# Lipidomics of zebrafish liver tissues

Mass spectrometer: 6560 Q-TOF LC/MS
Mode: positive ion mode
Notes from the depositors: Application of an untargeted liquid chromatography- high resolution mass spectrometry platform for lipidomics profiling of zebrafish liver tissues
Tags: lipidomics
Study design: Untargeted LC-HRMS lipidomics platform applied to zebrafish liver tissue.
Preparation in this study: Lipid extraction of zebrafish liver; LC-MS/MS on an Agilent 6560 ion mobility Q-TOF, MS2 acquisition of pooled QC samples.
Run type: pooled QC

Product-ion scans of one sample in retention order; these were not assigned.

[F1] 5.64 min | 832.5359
184.074 100
207.996 36
548.866 5
573.492 5
745.471 6
832.537 23

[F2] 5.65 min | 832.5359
184.073 41
200.951 8
207.993 9
247.154 19
337.275 6
647.502 17
674.465 5
832.537 100

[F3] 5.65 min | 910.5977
86.094 6
107.083 5
175.150 5
184.073 100
339.290 9
480.241 5
650.525 10
651.538 19
852.554 96
853.562 26

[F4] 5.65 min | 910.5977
176.112 4
184.072 13
650.518 10
651.530 11
852.553 100
853.556 24

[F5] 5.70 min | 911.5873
81.068 10
131.082 7
184.074 26
199.145 16
341.249 9
367.316 18
651.534 100
652.543 22
853.556 65
854.561 6

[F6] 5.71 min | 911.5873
133.095 4
184.072 35
203.179 4
367.318 6
369.276 6
651.535 100
652.539 13
852.549 13
853.557 77

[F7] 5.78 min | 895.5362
159.038 9
184.075 9
635.508 7
778.525 16
895.526 100

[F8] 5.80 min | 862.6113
86.097 5
184.075 71
283.019 5
602.525 12
677.547 5
804.554 100
805.070 5
805.556 22

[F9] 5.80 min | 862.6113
184.072 11
602.533 11
804.553 100
805.482 4
805.555 10
841.479 6

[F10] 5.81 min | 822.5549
184.073 100
201.160 5
340.283 5
637.518 87
638.467 4
638.520 8
787.430 5
822.565 19

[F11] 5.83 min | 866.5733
86.098 5
184.073 27
679.561 2
849.574 2
866.570 100

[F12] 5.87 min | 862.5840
121.102 8
184.076 89
242.200 28
341.305 26
603.535 29
677.555 96
678.549 37
804.551 100
805.560 19
826.537 12

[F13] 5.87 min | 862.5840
184.077 31
602.520 5
603.539 74
638.413 8
675.444 8
677.551 40
804.551 100
805.554 14

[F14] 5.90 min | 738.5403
86.099 5
184.074 100
311.232 5
462.396 5
597.487 32
680.519 5
738.546 13

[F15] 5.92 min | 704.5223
184.072 76
185.072 5
494.325 4
704.520 100

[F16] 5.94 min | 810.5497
88.038 7
91.054 5
133.103 8
164.009 15
184.074 100
625.518 23
626.522 11
669.478 5
723.492 13
751.466 5

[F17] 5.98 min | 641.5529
67.053 8
69.070 8
332.316 13
624.591 5
641.548 100

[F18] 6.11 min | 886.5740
139.112 10
165.846 6
184.074 100
269.224 8
745.472 9
799.513 4
804.551 44
805.551 16

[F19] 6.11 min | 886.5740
146.983 10
184.077 37
626.524 6
627.530 24
745.487 4
782.563 19
804.549 100
805.554 27

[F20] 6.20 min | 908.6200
125.371 5
184.074 100
283.016 12
908.621 15

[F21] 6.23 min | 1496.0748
86.097 11
124.997 6
184.068 17
732.556 100
733.569 11

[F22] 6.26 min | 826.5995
104.107 5
184.074 100
552.334 7
826.606 60

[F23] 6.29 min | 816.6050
123.119 6
184.074 90
185.079 11
197.134 6
619.615 8
675.537 100
676.538 15
758.568 38
759.589 10

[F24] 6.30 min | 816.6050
93.068 5
184.075 8
631.559 4
675.539 55
758.569 100
759.572 16

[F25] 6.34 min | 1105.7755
619.626 8
634.612 100
652.615 13
796.667 10

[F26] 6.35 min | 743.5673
184.072 100
185.077 41
186.080 6
264.243 7
314.273 9
602.522 57
684.475 5

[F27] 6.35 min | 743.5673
86.095 25
184.072 89
185.076 16
579.526 9
601.525 16
602.523 100
603.533 7
645.486 6
661.480 13
684.457 17

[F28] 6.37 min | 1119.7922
274.091 26
292.097 21
648.628 100
649.634 27
666.631 11
759.707 36
810.677 27
810.719 13
811.680 15
1101.773 14

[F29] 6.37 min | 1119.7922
274.087 15
275.095 13
282.274 32
630.612 43
648.625 100
649.623 11
667.652 16
807.564 24
810.681 18
1101.774 54

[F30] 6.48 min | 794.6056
104.105 2
184.073 39
651.531 4
652.535 18
653.540 59
654.552 6
794.597 100

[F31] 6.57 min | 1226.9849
264.268 11
546.527 100
547.535 18
564.535 8

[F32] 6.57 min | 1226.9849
546.524 100
547.523 11
564.537 63
857.595 11
858.605 10

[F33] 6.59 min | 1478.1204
184.076 12
760.582 100
761.580 11

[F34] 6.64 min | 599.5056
217.197 6
314.344 25
339.278 15
583.437 8
599.501 100

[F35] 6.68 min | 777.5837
69.068 6
184.072 100
185.076 20
186.077 10
385.274 32
386.277 49
392.294 12
393.294 14
636.539 10
637.556 16

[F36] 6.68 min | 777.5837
97.064 10
184.072 63
185.075 17
200.151 8
385.273 100
386.277 99
392.290 50
393.296 22
509.278 9
636.545 47

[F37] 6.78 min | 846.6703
184.074 100
185.076 4
309.275 5
599.562 6
705.579 17
706.586 10
788.618 92
789.621 12

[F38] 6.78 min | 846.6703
184.075 12
705.586 4
706.585 5
788.617 100
789.622 14

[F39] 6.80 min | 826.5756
86.099 5
162.954 8
184.072 44
196.077 6
367.260 6
628.580 7
643.543 7
767.499 58
768.502 13
826.573 100

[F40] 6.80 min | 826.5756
597.487 5
664.622 11
767.490 17
768.507 2
790.525 1
826.571 100

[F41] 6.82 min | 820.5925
79.055 17
184.073 40
201.164 7
310.311 5
327.230 7
679.566 100
680.572 13
762.586 5
810.600 5

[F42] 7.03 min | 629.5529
97.064 13
109.104 9
330.298 24
343.973 7
344.892 8
355.282 5
389.303 7
412.343 6
594.559 6
629.550 100

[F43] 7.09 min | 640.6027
274.254 10
275.236 17
313.275 48
339.289 21
341.305 29
342.308 10
367.321 47
605.550 100
606.555 18
622.611 14

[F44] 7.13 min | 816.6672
184.073 100
654.643 15
798.672 7

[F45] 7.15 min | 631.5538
83.086 6
179.175 5
257.226 4
264.267 9
265.250 3
269.226 3
283.281 3
293.282 6
416.254 4
631.560 100

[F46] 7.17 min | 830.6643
146.981 5
184.073 19
225.106 4
548.394 6
632.629 4
649.632 5
650.636 10
668.655 10
812.683 16
830.653 100

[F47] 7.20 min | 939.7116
377.288 3
507.430 2
576.511 4
624.514 2
683.476 4
857.486 2
904.742 7
905.752 3
923.729 2
939.705 100

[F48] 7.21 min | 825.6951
69.032 12
86.095 18
184.072 100
526.407 80
527.415 13
606.544 22
645.639 15
766.602 13
776.628 10
825.689 70

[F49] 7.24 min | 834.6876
184.073 9
535.436 8
547.475 5
562.456 3
563.468 6
575.505 7
577.514 3
589.481 5
817.697 3
834.678 100

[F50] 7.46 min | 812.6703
105.066 14
109.099 20
123.114 15
184.070 24
197.077 100
245.223 16
547.470 46
599.550 16
795.632 23
812.675 74

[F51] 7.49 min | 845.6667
69.069 2
184.073 29
185.077 7
285.255 2
551.500 1
567.434 7
589.481 3
597.486 2
771.624 2
845.662 100

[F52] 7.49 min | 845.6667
67.053 3
105.071 4
184.074 3
437.353 1
549.427 1
552.514 2
578.507 1
589.472 2
617.508 2
845.664 100

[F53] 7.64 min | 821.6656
239.231 22
285.241 7
524.466 10
525.476 12
547.473 12
549.476 21
550.478 10
559.258 6
575.500 4
821.665 100

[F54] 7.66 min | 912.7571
393.314 19
401.325 21
549.486 7
551.506 9
577.519 100
603.532 13
634.593 16
639.494 16
752.405 8
895.727 8

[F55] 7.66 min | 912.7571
301.215 25
551.506 20
577.518 100
595.559 30
603.541 9
639.498 80
863.720 37
894.764 74
895.737 56

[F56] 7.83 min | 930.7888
88.075 68
321.272 55
629.518 39
913.769 100

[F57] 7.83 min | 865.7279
70.072 13
75.057 11
180.040 22
192.180 7
563.494 9
578.505 21
592.500 9
609.492 4
865.721 100

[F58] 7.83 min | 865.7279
133.089 11
184.071 18
239.234 7
583.471 2
585.486 10
865.722 100

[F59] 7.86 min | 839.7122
184.071 38
221.113 8
502.330 7
538.503 3
539.491 7
601.445 13
839.710 100

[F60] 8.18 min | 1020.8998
61.038 25
95.087 37
106.085 44
117.110 26
199.147 25
482.409 20
649.519 19
675.629 100
721.609 22
1020.904 50

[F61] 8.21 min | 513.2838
111.116 35
133.067 5
147.081 11
177.111 28
513.283 100

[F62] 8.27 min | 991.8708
102.066 9
991.870 100

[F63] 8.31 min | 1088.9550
175.149 27
177.161 54
217.155 13
442.352 17
619.531 12
669.560 11
808.669 11
849.452 16
1071.924 11
1088.956 100

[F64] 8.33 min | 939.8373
311.723 4
603.535 16
886.788 17
939.833 100

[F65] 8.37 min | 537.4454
73.065 20
81.068 19
145.098 22
173.096 10
191.108 14
209.117 20
231.134 16
239.149 8
281.175 100
537.439 17

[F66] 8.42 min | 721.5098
133.085 66
308.169 27
374.102 55
397.272 100
721.510 70

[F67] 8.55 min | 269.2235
81.068 100
93.071 11
95.087 37
153.062 24
269.224 17

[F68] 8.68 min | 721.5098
175.093 34
209.079 25
367.191 19
370.350 74
397.272 100
687.624 18

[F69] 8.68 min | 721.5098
397.272 100
721.507 51

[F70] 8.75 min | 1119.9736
71.086 28
103.055 8
113.060 17
165.091 100
239.237 19
310.924 14
429.382 6
430.378 5
689.583 6
1119.971 34

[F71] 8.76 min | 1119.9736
159.116 7
165.089 39
205.119 10
369.353 7
429.371 13
537.451 8
691.597 5
706.583 4
1103.982 4
1119.969 100

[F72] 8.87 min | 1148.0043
105.068 3
165.090 60
205.122 3
369.344 3
429.372 11
717.620 5
719.636 4
1147.998 100

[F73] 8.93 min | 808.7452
71.086 28
146.116 12
184.072 100
549.484 24
627.537 8
749.462 24

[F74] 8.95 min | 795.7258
95.086 7
97.097 7
191.106 12
195.000 24
523.472 100
551.503 64
552.248 7
552.504 19
654.544 6

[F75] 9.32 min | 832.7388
71.923 5
134.067 5
175.111 5
184.073 14
355.065 5
371.158 5
553.504 5
558.529 5
575.493 9
832.737 100

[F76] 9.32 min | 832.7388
184.075 3
270.315 4
556.522 2
575.508 4
832.736 100

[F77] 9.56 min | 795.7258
523.472 100
551.505 86
654.560 24
778.538 5

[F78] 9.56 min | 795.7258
131.162 11
132.102 15
523.471 100
537.490 16
551.507 28
641.411 5
654.481 5

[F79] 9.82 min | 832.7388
159.080 12
184.075 33
557.534 11
560.917 6
575.483 7
832.739 100

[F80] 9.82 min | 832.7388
83.087 19
113.097 9
126.062 14
184.073 15
186.078 16
270.314 8
461.885 5
575.491 7
832.736 100

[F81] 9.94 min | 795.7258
184.077 4
239.236 38
298.349 45
523.472 100
539.227 21
551.500 56
624.514 46
795.727 12

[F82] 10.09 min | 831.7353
77.078 64
147.077 100
184.070 21
229.141 17
557.513 48
572.552 54
831.735 22

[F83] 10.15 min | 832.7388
558.515 4
635.356 11
832.732 100

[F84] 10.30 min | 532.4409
70.996 18
87.025 14
89.005 40
100.113 30
104.998 12
115.021 100
143.012 13
209.114 21
263.160 13
327.174 12

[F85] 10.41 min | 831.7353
557.523 100
685.130 53
741.487 71
741.551 19
831.733 76

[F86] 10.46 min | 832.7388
132.102 6
147.064 17
170.149 11
176.097 15
177.111 12
184.075 11
559.466 7
575.493 5
799.380 14
832.738 100

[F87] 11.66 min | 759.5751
143.069 12
171.070 9
183.100 20
184.073 100
250.987 16
294.950 4
373.219 23
554.775 20

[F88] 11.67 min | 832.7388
95.083 27
132.100 11
135.081 13
184.074 6
483.300 4
520.852 12
628.306 4
832.732 100

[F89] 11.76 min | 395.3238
71.087 12
85.103 10
89.059 30
90.065 58
133.083 34
151.098 24
229.080 18
239.148 100
279.191 18
379.307 25

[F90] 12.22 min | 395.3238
75.042 16
85.102 7
89.062 18
133.086 26
151.095 11
195.125 12
226.162 5
239.148 100
379.310 22

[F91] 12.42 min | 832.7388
184.074 6
391.184 35
832.735 100

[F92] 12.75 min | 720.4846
283.264 45
397.278 100
587.322 15
657.298 18

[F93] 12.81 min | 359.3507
65.037 4
91.054 100
268.301 79

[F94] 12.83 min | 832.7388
270.313 24
355.075 9
535.305 16
553.509 16
555.520 6
649.384 5
726.445 9
832.734 100

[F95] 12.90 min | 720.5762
347.292 73
397.269 84
704.509 100

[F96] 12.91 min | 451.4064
96.880 23
96.903 8
239.149 100
251.017 27
264.097 17
359.350 66

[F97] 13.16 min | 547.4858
107.048 100
149.059 46
163.112 6
205.132 5
298.350 8
375.196 6
419.352 9

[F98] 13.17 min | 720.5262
282.080 99
370.348 100
704.376 54

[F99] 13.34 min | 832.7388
184.075 76
221.113 6
527.481 16
536.313 4
832.731 100

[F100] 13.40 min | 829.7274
184.072 35
193.081 14
255.161 9
553.500 20
554.513 100
555.518 84
556.514 12
570.322 4
770.479 8
829.724 34
